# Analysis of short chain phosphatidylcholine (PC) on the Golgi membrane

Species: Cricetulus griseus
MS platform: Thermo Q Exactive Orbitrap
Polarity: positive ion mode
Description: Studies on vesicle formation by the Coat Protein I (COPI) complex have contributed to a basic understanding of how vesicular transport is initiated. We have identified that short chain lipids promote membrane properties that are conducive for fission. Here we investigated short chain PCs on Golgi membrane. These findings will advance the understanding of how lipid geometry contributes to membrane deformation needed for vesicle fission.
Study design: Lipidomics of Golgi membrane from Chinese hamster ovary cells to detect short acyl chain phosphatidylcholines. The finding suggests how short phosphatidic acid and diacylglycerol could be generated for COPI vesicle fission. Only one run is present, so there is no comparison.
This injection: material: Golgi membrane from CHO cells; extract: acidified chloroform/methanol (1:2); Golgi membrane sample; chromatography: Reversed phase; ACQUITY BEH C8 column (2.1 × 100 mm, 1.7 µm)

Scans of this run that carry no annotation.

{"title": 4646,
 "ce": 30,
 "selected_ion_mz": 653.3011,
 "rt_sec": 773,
 "mz_values": [57.0703,337.0228,393.0854,469.1173,525.1793,526.1827,581.2418,582.2451,637.3041],
 "intensity_values": [4,7,14,5,43,2,100,7,15]}

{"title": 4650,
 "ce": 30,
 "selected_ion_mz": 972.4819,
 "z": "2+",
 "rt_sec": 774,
 "mz_values": [337.0232,393.0856,469.1178,525.1799,526.1833,581.2424,582.2455,583.2480,637.3049,638.3083,639.3109,659.2874],
 "intensity_values": [4,5,2,23,6,100,35,7,72,29,7,3]}

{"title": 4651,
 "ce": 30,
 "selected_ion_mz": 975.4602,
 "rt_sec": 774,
 "mz_values": [147.1167,337.0230,393.0856,394.0894,469.1170,470.1203,525.1794,526.1828,527.1855,581.2420,582.2453,583.2482,584.2513,637.3046,638.3080,639.3106,640.3145,659.2865,660.2897,661.2935],
 "intensity_values": [3,8,13,4,4,2,33,19,7,100,68,25,5,38,29,12,2,67,22,5]}

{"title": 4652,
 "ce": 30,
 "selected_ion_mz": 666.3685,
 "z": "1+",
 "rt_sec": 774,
 "mz_values": [69.0341,353.1870,433.1532,565.2468,566.2496,581.2410,621.3094,622.3126,659.2878,660.2902],
 "intensity_values": [6,3,3,10,4,4,100,39,6,2]}

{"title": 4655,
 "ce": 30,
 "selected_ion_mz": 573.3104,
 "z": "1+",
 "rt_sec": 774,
 "mz_values": [57.0707,83.0496,105.0701,109.1014,119.0492,123.1169,321.0279,377.0900,385.1530,386.1567,461.1846,462.1879,517.2469,518.2504,519.2548,571.3951,573.3093],
 "intensity_values": [9,15,2,2,2,3,2,2,18,3,8,3,100,32,2,10,38]}

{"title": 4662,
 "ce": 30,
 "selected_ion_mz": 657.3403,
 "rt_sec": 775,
 "mz_values": [57.0707,337.0233,338.0261,393.0856,394.0896,395.0916,469.1165,470.1193,471.1220,525.1796,526.1827,527.1848,528.1872,581.2422,582.2454,583.2482,584.2500,637.3022,638.3076,639.3096,640.3135],
 "intensity_values": [6,7,7,11,10,3,2,4,2,14,38,19,4,22,100,58,11,2,12,10,2]}

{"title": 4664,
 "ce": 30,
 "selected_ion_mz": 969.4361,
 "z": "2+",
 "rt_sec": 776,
 "mz_values": [525.1777,581.2422,582.2462,621.3103,622.3141,623.3171,637.3047,638.3091,643.2919,644.2955,645.2988,659.2869,660.2903,661.2930],
 "intensity_values": [2,8,5,18,10,3,6,3,66,27,5,100,40,11]}

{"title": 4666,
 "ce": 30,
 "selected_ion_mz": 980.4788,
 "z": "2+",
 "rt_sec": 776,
 "mz_values": [393.0858,525.1797,526.1845,541.1758,542.1791,581.2422,582.2460,583.2505,597.2372,598.2411,621.3104,622.3123,637.3050,638.3083,639.3114,643.2921,644.2961,653.3001,654.3047,659.2867,660.2911,661.2935],
 "intensity_values": [9,20,5,12,7,100,33,8,64,21,14,11,75,28,8,13,5,12,5,41,21,9]}

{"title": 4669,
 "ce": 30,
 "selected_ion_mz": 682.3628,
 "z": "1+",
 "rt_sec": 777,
 "mz_values": [57.0706,60.0815,337.0226,393.0855,469.1176,525.1791,526.1821,581.1966,581.2421,582.2449,583.2479,621.3060,637.3044,638.3057],
 "intensity_values": [2,2,8,12,5,39,12,3,100,33,3,2,25,7]}

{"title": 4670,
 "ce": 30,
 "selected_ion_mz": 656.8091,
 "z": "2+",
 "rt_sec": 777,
 "mz_values": [337.0228,393.0854,394.0889,470.1208,525.1793,526.1829,527.1852,581.2421,582.2452,583.2481,584.2510,637.3043,638.3079,639.3105,640.3126,659.2875],
 "intensity_values": [3,5,4,2,8,24,5,17,100,28,5,2,35,10,2,4]}

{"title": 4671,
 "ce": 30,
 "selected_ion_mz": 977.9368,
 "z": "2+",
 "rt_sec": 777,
 "mz_values": [581.2426,582.2460,621.3101,622.3138,637.3047,638.3093,643.2922,644.2957,659.2869,660.2902,661.2939,675.2820,676.2842],
 "intensity_values": [7,5,12,5,4,3,17,7,100,42,13,10,5]}

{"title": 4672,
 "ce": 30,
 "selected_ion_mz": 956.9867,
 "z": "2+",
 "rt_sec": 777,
 "mz_values": [525.1796,565.2476,581.2423,582.2452,621.3099,622.3132,623.3163,637.3047,638.3078,643.2915,659.2869],
 "intensity_values": [3,6,15,5,100,36,9,11,4,5,7]}

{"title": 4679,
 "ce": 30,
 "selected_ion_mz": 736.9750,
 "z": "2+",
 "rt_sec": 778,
 "mz_values": [118.1227,123.1168,140.1431,168.1744,184.0731,184.1331,202.1071,311.2939,312.2970,324.2167,326.2685,326.7701,327.2716,339.2764,341.2428,368.3517,369.1818,369.3550,426.3208,426.8220,611.4985,612.5023],
 "intensity_values": [32,22,3,4,3,10,22,16,4,5,100,52,11,4,7,31,4,10,8,5,14,7]}

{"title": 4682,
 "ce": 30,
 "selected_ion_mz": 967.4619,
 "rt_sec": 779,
 "mz_values": [69.0342,337.0228,393.0849,525.1793,526.1835,565.2467,566.2490,581.2421,582.2449,583.2491,621.3098,622.3132,623.3165,624.3167,637.3051,638.3071,643.2914,644.2956,659.2867,660.2896,661.2914,675.2807],
 "intensity_values": [7,5,9,19,9,12,5,56,26,10,100,53,18,4,23,14,69,18,86,26,6,7]}

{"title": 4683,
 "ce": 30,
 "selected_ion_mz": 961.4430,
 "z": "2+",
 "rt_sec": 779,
 "mz_values": [621.3101,622.3134,623.3160,643.2919,644.2953,645.2982,659.2869,660.2900,661.2926],
 "intensity_values": [13,8,3,100,43,10,40,16,4]}

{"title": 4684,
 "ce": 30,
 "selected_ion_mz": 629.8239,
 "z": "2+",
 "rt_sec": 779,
 "mz_values": [123.1169,311.2940,368.3514,369.3551,433.1530,565.2469,566.2507,575.2886,621.3096,622.3131,623.3158],
 "intensity_values": [7,2,17,6,4,10,3,2,100,38,8]}

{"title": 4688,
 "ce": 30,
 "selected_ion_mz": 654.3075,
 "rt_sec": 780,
 "mz_values": [57.0707,147.1165,337.0229,393.0853,469.1162,525.1794,526.1827,541.1743,581.2418,582.2451,583.2482,597.2366,637.3041,638.3079],
 "intensity_values": [6,2,8,16,6,45,12,3,100,36,2,3,16,7]}

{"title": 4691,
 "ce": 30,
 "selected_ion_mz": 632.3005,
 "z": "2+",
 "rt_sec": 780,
 "mz_values": [92.5678,123.1168,433.1534,565.2460,566.2509,621.3096,622.3130,623.3159,624.3188,643.2914,644.2947,645.2974],
 "intensity_values": [2,3,6,12,6,100,52,15,2,78,28,6]}

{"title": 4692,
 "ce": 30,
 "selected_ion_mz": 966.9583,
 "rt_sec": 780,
 "mz_values": [69.0341,337.0220,393.0858,433.1522,525.1795,526.1821,565.2463,566.2501,581.2418,582.2449,583.2495,597.2364,621.3095,622.3129,623.3156,637.3044,638.3077,643.2916,644.2955,659.2859,660.2900,675.2815],
 "intensity_values": [6,6,8,5,22,8,10,4,56,30,9,4,100,59,12,20,13,36,15,47,19,6]}

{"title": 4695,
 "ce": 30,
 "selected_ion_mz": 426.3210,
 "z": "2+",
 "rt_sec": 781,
 "mz_values": [62.0608,81.0704,84.0813,123.1168,124.1202,140.1432,145.0493,184.1329,184.6346,202.1070,203.1107,311.2937,312.2970,324.2162,326.2683,326.7701,327.2713,339.2762,341.2427,368.3516,369.3547,611.4984],
 "intensity_values": [6,18,7,60,7,15,7,30,6,85,10,46,13,13,100,47,11,6,16,62,16,7]}

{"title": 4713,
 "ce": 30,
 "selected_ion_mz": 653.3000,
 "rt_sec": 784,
 "mz_values": [57.0704,337.0230,393.0854,469.1169,525.1794,526.1819,541.1747,581.2418,582.2451,597.2361,637.3041,638.3074],
 "intensity_values": [4,7,14,4,43,3,4,100,9,3,15,2]}

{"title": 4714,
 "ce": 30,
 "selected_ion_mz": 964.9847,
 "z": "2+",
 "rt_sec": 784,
 "mz_values": [327.2267,525.1803,565.2474,581.2422,582.2455,583.2476,597.2383,621.3099,622.3136,623.3163,637.3048,638.3096,639.3115,643.2913,644.2965,659.2875,660.2917],
 "intensity_values": [9,11,6,55,16,3,3,100,42,11,42,13,4,14,5,17,5]}

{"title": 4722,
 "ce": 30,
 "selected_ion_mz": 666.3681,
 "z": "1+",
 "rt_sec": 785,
 "mz_values": [69.0342,433.1528,509.1850,565.2470,566.2496,621.3096,622.3130],
 "intensity_values": [6,3,4,10,4,100,38]}

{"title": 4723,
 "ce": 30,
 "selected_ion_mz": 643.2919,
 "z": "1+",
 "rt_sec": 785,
 "mz_values": [95.0859,113.0964,123.1168,181.0263,369.1820,375.1692,391.1646,643.2913],
 "intensity_values": [1,1,1,1,1,1,2,100]}

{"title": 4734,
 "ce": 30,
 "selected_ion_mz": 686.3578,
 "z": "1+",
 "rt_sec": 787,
 "mz_values": [57.0707,83.0496,105.0701,109.1013,123.1168,175.0152,181.0257,227.0466,245.0935,283.1087,313.1193,331.1302,369.1818,370.1852,501.1413,557.2053,558.2085,583.2478,613.2679,614.2712,669.3308,670.3329],
 "intensity_values": [7,29,5,3,5,3,23,4,7,12,33,5,100,21,4,45,13,4,61,27,28,12]}

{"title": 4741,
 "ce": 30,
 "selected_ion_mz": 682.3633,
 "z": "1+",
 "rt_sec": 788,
 "mz_values": [57.0707,60.0816,83.0496,117.0099,331.1293,337.0218,369.1817,377.0910,387.1914,393.0859,433.1535,434.1552,469.1165,509.1846,525.1795,526.1838,581.2418,582.2455,583.2519,621.3088,637.3046,638.3064],
 "intensity_values": [6,8,8,3,29,6,7,12,16,9,25,2,3,7,36,11,100,32,8,3,19,10]}

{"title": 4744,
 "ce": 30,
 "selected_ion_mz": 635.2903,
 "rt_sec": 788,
 "mz_values": [57.0707,83.0495,147.1164,189.1632,225.0304,239.0461,281.0927,295.1086,297.1241,337.0226,337.1553,393.0851,469.1164,525.1789,579.2241,581.2413],
 "intensity_values": [16,5,6,2,9,6,5,3,4,31,6,42,18,83,2,100]}

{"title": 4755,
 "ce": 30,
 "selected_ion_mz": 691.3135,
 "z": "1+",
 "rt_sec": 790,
 "mz_values": [57.0707,58.0288,59.0613,69.0706,74.0722,76.9236,81.0704,109.1011,121.1011,138.8465,184.0732,369.1853,409.1760,417.1564,432.3021,452.8364,455.1350,456.1390,457.6532,661.3015,662.3035,691.3126],
 "intensity_values": [2,2,2,3,1,2,2,2,2,2,9,2,13,2,2,2,14,2,2,47,17,100]}

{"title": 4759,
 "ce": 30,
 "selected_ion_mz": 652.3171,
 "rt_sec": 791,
 "mz_values": [57.0707,83.0496,225.0306,269.1895,281.0931,293.0931,297.1242,337.0227,337.1554,349.1556,369.1820,393.0854,469.1167,523.1639,525.1793,541.1738,579.2261,580.2298,581.2418,597.2307,635.2881,637.3042],
 "intensity_values": [9,3,12,3,8,3,5,6,10,3,5,14,4,5,40,4,17,5,100,3,3,16]}

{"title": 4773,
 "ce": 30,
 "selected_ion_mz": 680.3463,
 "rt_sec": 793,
 "mz_values": [57.0707,59.0612,60.0816,81.0704,83.0496,113.0962,123.1169,181.0257,184.0729,223.0518,279.1140,313.1186,353.1864,369.1831,453.1222,509.1844,510.1870,525.1799,565.2458,581.2424,621.3066,637.3038],
 "intensity_values": [10,100,92,3,3,7,3,3,6,4,5,4,3,13,16,63,3,10,15,26,3,10]}
